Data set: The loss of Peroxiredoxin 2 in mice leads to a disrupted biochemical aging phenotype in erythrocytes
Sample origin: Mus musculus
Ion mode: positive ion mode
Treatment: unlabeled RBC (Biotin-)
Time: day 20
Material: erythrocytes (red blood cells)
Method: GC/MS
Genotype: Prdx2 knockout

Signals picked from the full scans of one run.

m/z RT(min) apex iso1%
94.0 3.02 2.3e5 -
252.6 3.02 2.1e5 -
233.5 3.03 2.5e5 -
251.8 3.03 2.1e5 -
204.3 3.05 2.2e5 -
160.6 3.05 1.7e5 -
215.2 3.05 1.3e5 -
209.3 3.05 1.2e5 -
202.0 3.05 6.6e4 -
282.2 3.05 7.5e4 -
283.1 3.06 7.1e4 -
185.9 3.09 2.1e5 -
169.8 3.10 1.0e5 -
166.2 3.10 1.7e5 -
209.2 3.10 8.7e4 -
142.1 3.11 1.0e5 -
159.2 3.11 2.0e5 -
142.5 3.11 1.4e5 -
128.1 3.11 1.2e5 -
158.3 3.11 7.4e4 -
209.1 3.13 1.1e5 -
114.7 3.13 1.1e5 -
152.3 3.14 2.0e5 -
242.2 3.14 1.8e5 -
186.3 3.14 1.7e5 -
170.3 3.14 8.5e4 -
195.3 3.16 6.4e4 -
241.4 3.16 7.7e4 -
79.0 3.18 2.0e5 11
115.0 3.18 1.9e5 -
145.2 3.18 1.8e5 -
87.1 3.18 1.5e5 -
136.1 3.18 9.6e4 -
119.4 3.18 8.9e4 -
92.0 3.18 8.9e4 -
105.1 3.18 8.2e4 -
138.1 3.18 6.8e4 -
123.2 3.18 6.3e4 -
117.0 3.18 2.8e5 -
52.1 3.18 2.7e5 -
137.0 3.18 2.3e5 -
65.2 3.18 2.0e5 -
139.1 3.18 2.0e5 12
51.0 3.18 1.6e5 -
98.1 3.18 1.5e5 -
102.1 3.18 1.4e5 -
67.0 3.18 1.3e5 -
81.1 3.18 1.3e5 -
61.1 3.18 1.2e5 -
92.2 3.18 8.8e4 -
143.3 3.18 8.7e4 -
180.2 3.18 8.2e4 -
112.9 3.18 6.9e4 -
60.0 3.18 2.3e5 -
96.1 3.18 7.7e4 -
118.1 3.18 7.4e4 -
104.0 3.18 7.1e4 -
88.1 3.19 2.6e5 -
257.3 3.20 7.1e4 -
65.9 3.21 9.6e4 -
102.9 3.21 6.9e4 -
169.8 3.23 7.6e4 -
146.5 3.23 2.3e5 -
280.7 3.24 9.9e4 -
81.0 3.24 6.7e4 -
205.7 3.24 6.8e4 -
97.1 3.26 2.0e5 -
206.4 3.27 1.2e5 -
282.2 3.28 9.4e4 -
149.1 3.28 2.1e5 -
242.1 3.28 1.1e5 -
120.3 3.28 7.9e4 -
93.0 3.28 2.3e5 -
71.2 3.28 1.7e5 -
158.2 3.28 8.0e4 -
60.1 3.28 7.8e4 -
116.9 3.29 2.6e5 -
95.1 3.29 2.0e5 -
153.1 3.29 1.7e5 -
83.2 3.29 1.1e5 -
114.1 3.29 7.1e4 -
94.1 3.29 7.1e4 -
78.9 3.29 6.6e4 -
117.2 3.29 1.7e5 -
143.2 3.29 9.8e4 -
116.2 3.30 1.8e5 -
68.5 3.30 1.2e5 -
115.1 3.30 1.1e5 -
54.1 3.30 8.7e4 -
85.0 3.30 7.2e4 -
221.2 3.30 7.2e4 -
61.1 3.30 7.1e4 -
88.0 3.30 1.3e5 -
209.1 3.30 1.1e5 -
169.9 3.30 8.5e4 -
99.3 3.30 6.6e4 -
208.1 3.31 2.6e5 -
196.2 3.31 1.4e5 -
205.2 3.31 1.6e5 -
206.2 3.31 1.4e5 -
146.2 3.32 1.1e5 -
96.0 3.33 1.2e5 -
99.0 3.35 1.7e5 -
282.2 3.35 1.0e5 -
104.2 3.35 7.2e4 -
143.4 3.35 1.1e5 -
50.5 3.36 9.4e4 -
60.9 3.37 6.9e4 -
113.2 3.37 2.3e5 -
133.1 3.37 1.9e5 -
67.1 3.37 1.8e5 -
52.1 3.37 1.5e5 -
190.3 3.37 1.4e5 -
132.1 3.37 1.3e5 -
65.4 3.37 1.0e5 -
130.2 3.37 9.4e4 -
169.8 3.38 1.5e5 -
200.1 3.38 1.3e5 23
119.0 3.38 6.8e4 -
84.6 3.39 1.5e5 -
79.1 3.39 6.4e4 -
85.1 3.39 2.7e5 -
84.1 3.39 1.6e5 -
187.4 3.40 1.2e5 -
283.1 3.40 6.9e4 -
155.8 3.40 7.6e4 -
237.2 3.40 7.2e4 -
126.2 3.40 6.3e4 -
114.4 3.41 2.2e5 -
132.2 3.41 1.4e5 -
53.1 3.41 1.3e5 -
128.1 3.41 1.0e5 -
88.1 3.41 1.0e5 -
97.9 3.41 8.2e4 -
129.1 3.41 8.1e4 -
54.1 3.41 3.1e5 -
67.2 3.41 2.5e5 -
140.8 3.41 2.0e5 -
99.1 3.41 1.7e5 -
66.1 3.41 1.0e5 -
128.7 3.41 8.3e4 -
50.4 3.41 6.4e4 -
205.5 3.42 7.3e4 -
241.1 3.42 6.6e4 -
267.1 3.44 6.2e4 -
66.1 3.44 1.2e5 -
128.0 3.45 1.3e5 -
129.3 3.45 3.0e5 -
50.4 3.48 8.7e4 -
115.1 3.50 2.6e5 -
190.3 3.50 2.5e5 -
103.0 3.50 1.8e5 -
132.1 3.50 1.9e5 -
96.1 3.50 1.8e5 -
128.4 3.50 1.6e5 -
118.1 3.50 1.5e5 -
119.2 3.50 9.8e4 -
187.1 3.50 7.6e4 -
129.4 3.50 2.7e5 -
97.9 3.50 2.0e5 -
237.2 3.50 1.3e5 -
79.2 3.50 1.0e5 -
97.0 3.50 8.8e4 -
111.2 3.51 8.5e4 -
280.3 3.51 7.1e4 -
209.0 3.51 9.2e4 -
68.1 3.52 2.6e5 -
52.1 3.52 1.2e5 -
51.1 3.52 8.4e4 -
145.5 3.52 8.2e4 -
283.1 3.52 8.2e4 22
178.2 3.53 2.2e5 -
157.5 3.53 1.9e5 -
161.7 3.53 8.3e4 -
177.5 3.53 7.6e4 -
162.2 3.54 2.9e5 -
151.1 3.54 2.4e5 13
161.3 3.54 1.0e5 -
179.1 3.54 7.9e4 -
64.0 3.54 2.8e5 -
190.3 3.54 7.8e4 -
186.2 3.55 2.1e5 -
169.1 3.55 1.7e5 -
111.1 3.55 8.2e4 -
187.2 3.55 8.0e4 -
168.6 3.55 6.8e4 -
63.1 3.55 1.7e5 -
96.1 3.55 1.4e5 -
168.2 3.55 1.1e5 -
78.9 3.55 1.1e5 -
127.1 3.55 1.3e5 -
129.1 3.56 2.9e5 -
85.1 3.56 2.9e5 -
155.1 3.56 2.7e5 -
140.2 3.56 2.4e5 -
112.0 3.56 1.5e5 -
88.1 3.56 1.4e5 -
67.0 3.56 1.2e5 -
139.2 3.56 7.5e4 -
113.5 3.56 2.3e5 -
53.0 3.56 1.7e5 -
139.7 3.56 1.6e5 -
82.2 3.56 1.4e5 -
83.2 3.56 1.2e5 -
126.2 3.56 1.2e5 -
81.2 3.56 1.1e5 -
153.3 3.56 7.4e4 -
96.8 3.57 1.2e5 -
206.2 3.57 9.2e4 -
91.0 3.58 8.0e4 -
88.2 3.59 9.1e4 -
132.5 3.60 7.3e4 -
187.1 3.61 6.5e4 -
169.8 3.61 9.3e4 -
282.1 3.62 8.7e4 -
50.8 3.62 7.1e4 -
91.1 3.63 6.3e4 -
66.1 3.63 1.4e5 -
104.6 3.63 1.3e5 -
209.2 3.63 6.9e4 -
79.3 3.63 6.3e4 -
105.1 3.64 1.8e5 13
67.1 3.64 1.2e5 -
128.6 3.64 6.7e4 -
189.1 3.65 1.1e5 -
93.0 3.65 6.9e4 9
71.1 3.66 2.7e5 -
145.2 3.66 1.4e5 -
70.1 3.66 2.1e5 -
100.1 3.67 1.4e5 -
54.2 3.67 7.2e4 -
114.2 3.67 6.7e4 -
157.5 3.67 1.9e5 -
173.2 3.67 1.6e5 17
115.2 3.67 9.3e4 -
102.1 3.68 1.1e5 -
127.9 3.68 1.0e5 -
50.7 3.69 9.0e4 -
143.1 3.69 7.5e4 -
249.1 3.69 1.1e5 27
125.0 3.69 8.7e4 -
119.1 3.69 7.5e4 -
267.2 3.69 6.3e4 -
265.1 3.70 2.0e5 28
208.1 3.70 2.0e5 23
120.1 3.70 2.0e5 -
279.7 3.70 1.1e5 -
84.7 3.70 9.6e4 -
252.2 3.70 6.9e4 -
104.1 3.70 6.8e4 -
56.1 3.70 2.8e5 -
57.1 3.70 1.8e5 -
84.1 3.70 1.7e5 -
280.2 3.70 1.3e5 -
70.1 3.70 1.2e5 -
105.0 3.70 1.2e5 -
163.0 3.70 6.7e4 -
131.0 3.72 1.7e5 -
219.7 3.72 1.5e5 -
149.1 3.72 1.4e5 -
132.2 3.72 8.9e4 -
261.4 3.72 7.3e4 -
143.2 3.72 6.8e4 -
175.2 3.72 3.2e5 -
191.2 3.72 2.7e5 -
189.1 3.72 2.3e5 -
264.2 3.72 2.1e5 -
262.2 3.72 1.5e5 -
177.1 3.72 1.1e5 -
115.0 3.72 9.2e4 -
117.1 3.72 9.0e4 -
103.1 3.72 6.7e4 -
95.1 3.72 6.3e4 -
206.0 3.72 1.1e5 -
174.8 3.72 1.0e5 -
218.8 3.72 8.8e4 -
189.9 3.72 7.3e4 -
116.5 3.72 6.7e4 -
206.5 3.73 2.1e5 -
283.2 3.74 1.1e5 -
141.2 3.74 8.0e4 -
140.9 3.75 6.9e4 -
96.1 3.75 9.4e4 -
68.3 3.76 7.0e4 -
95.1 3.77 1.0e5 -
65.6 3.77 6.8e4 -
190.8 3.77 6.4e4 -
78.0 3.77 1.0e5 -
170.1 3.77 9.4e4 -
105.1 3.78 1.2e5 -
87.1 3.78 6.8e4 -
187.7 3.78 1.3e5 -
126.1 3.79 1.3e5 -
265.1 3.79 8.9e4 25
84.1 3.82 7.0e4 -
209.3 3.82 7.0e4 -
132.6 3.82 6.4e4 -
133.1 3.82 1.1e5 -
116.0 3.83 1.9e5 -
206.5 3.83 1.8e5 -
158.0 3.83 6.9e4 -
131.1 3.84 7.2e4 -
187.7 3.84 1.0e5 -
280.3 3.84 6.3e4 -
117.0 3.85 1.1e5 -
282.2 3.85 8.2e4 -
205.0 3.85 6.5e4 -
142.1 3.86 8.8e4 -
190.1 3.86 8.1e4 -
156.2 3.86 7.2e4 -
132.5 3.87 6.7e4 -
181.2 3.88 6.7e4 -
79.3 3.88 6.7e4 -
168.3 3.88 1.5e5 -
99.2 3.88 1.2e5 -
53.3 3.88 1.1e5 -
113.9 3.88 9.2e4 -
130.6 3.88 7.0e4 -
51.1 3.89 1.4e5 -
154.2 3.89 1.3e5 13
66.0 3.89 1.3e5 -
96.0 3.89 8.7e4 -
101.1 3.89 8.4e4 -
194.3 3.89 8.2e4 24
64.7 3.89 8.0e4 -
54.2 3.89 2.8e5 -
182.1 3.89 2.4e5 -
113.1 3.89 2.2e5 -
68.0 3.89 2.2e5 -
97.0 3.89 1.8e5 -
106.0 3.89 1.4e5 -
50.3 3.89 1.1e5 -
83.3 3.89 8.4e4 -
98.1 3.89 6.8e4 -
64.4 3.89 6.4e4 -
92.4 3.89 6.9e4 -
103.1 3.90 8.0e4 -
52.1 3.90 7.8e4 -
117.1 3.90 7.6e4 -
105.1 3.91 2.7e5 -
120.1 3.91 2.3e5 -
282.1 3.91 1.3e5 -
104.1 3.91 9.0e4 -
146.1 3.94 8.2e4 -
248.3 3.94 8.8e4 -
169.8 3.96 7.2e4 -
143.1 3.96 1.1e5 -
55.1 3.96 8.6e4 -
61.1 3.96 8.5e4 -
101.1 3.96 6.5e4 -
133.5 3.98 6.2e4 -
189.2 4.00 1.2e5 -
251.2 4.00 9.6e4 -
205.5 4.00 6.2e4 -
131.1 4.00 6.2e4 -
206.4 4.01 1.7e5 -
66.1 4.01 8.1e4 -
146.5 4.01 2.4e5 -
120.3 4.01 7.0e4 -
55.1 4.03 1.7e5 -
281.3 4.03 1.4e5 -
84.1 4.03 1.3e5 -
96.0 4.03 1.3e5 -
113.2 4.03 1.2e5 -
85.1 4.03 9.9e4 -
112.3 4.03 8.9e4 -
68.2 4.03 8.4e4 -
66.8 4.03 6.4e4 -
98.2 4.04 2.9e5 13
70.1 4.04 2.8e5 -
57.2 4.04 1.9e5 -
54.1 4.04 1.9e5 -
124.0 4.04 1.5e5 -
141.2 4.04 1.2e5 -
85.3 4.04 1.2e5 -
208.5 4.04 6.5e4 -
87.1 4.05 1.0e5 -
282.1 4.05 7.6e4 -
209.2 4.05 7.6e4 -
129.1 4.06 8.1e4 -
248.1 4.06 1.4e5 -
269.2 4.07 6.5e4 -
143.2 4.08 8.5e4 -
134.1 4.08 2.0e5 -
177.1 4.08 1.1e5 -
206.2 4.08 9.9e4 -
260.5 4.08 9.2e4 -
190.3 4.08 8.1e4 -
129.1 4.08 7.0e4 -
157.1 4.08 7.0e4 -
195.9 4.08 6.8e4 -
101.0 4.09 2.8e5 -
222.1 4.09 2.8e5 -
316.2 4.09 2.7e5 -
71.5 4.09 2.6e5 -
137.0 4.09 2.5e5 11
178.1 4.09 2.4e5 23
189.0 4.09 2.4e5 -
70.0 4.09 2.4e5 -
103.1 4.09 2.3e5 -
